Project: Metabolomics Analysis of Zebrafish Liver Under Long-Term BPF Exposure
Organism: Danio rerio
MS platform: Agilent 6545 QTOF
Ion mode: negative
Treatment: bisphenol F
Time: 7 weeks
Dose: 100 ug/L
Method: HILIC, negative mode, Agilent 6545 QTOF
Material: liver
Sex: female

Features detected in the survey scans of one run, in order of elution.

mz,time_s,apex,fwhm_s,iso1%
150.0,38,3.1e2,5,-
258.9,40,4.1e2,14,-
343.1,43,2.6e2,10,-
136.0,45,4.1e2,20,-
154.9,47,4.0e2,9,-
150.0,49,2.3e2,6,-
408.2,55,4.1e2,5,-
137.0,57,3.8e2,5,-
125.9,60,3.4e2,9,-
213.2,60,2.6e2,5,-
812.5,62,2.8e2,5,-
205.2,63,3.7e2,5,-
784.5,63,3.4e2,4,-
545.3,63,3.3e2,7,-
772.5,64,4.1e2,6,-
716.5,64,3.9e2,6,-
223.0,64,3.5e2,6,-
750.5,64,3.0e2,4,-
364.2,65,3.2e2,7,-
884.6,65,3.2e2,4,-
862.5,66,3.4e2,5,-
966.0,67,3.2e2,10,-
155.1,70,4.0e2,7,-
214.0,71,3.7e2,6,-
333.1,72,3.2e2,4,-
89.0,80,4.0e2,10,-
173.1,80,3.8e2,7,-
229.1,80,3.2e2,8,-
147.0,81,2.9e2,6,-
562.9,82,2.3e2,8,-
105.9,83,3.8e2,18,-
210.9,83,2.6e2,6,-
154.9,84,3.6e2,10,-
92.0,94,3.5e2,11,-
121.0,97,3.2e2,7,-
846.6,101,4.0e2,8,-
205.9,102,3.4e2,9,-
844.6,104,3.8e2,7,-
203.9,104,3.4e2,9,-
848.6,105,3.7e2,7,-
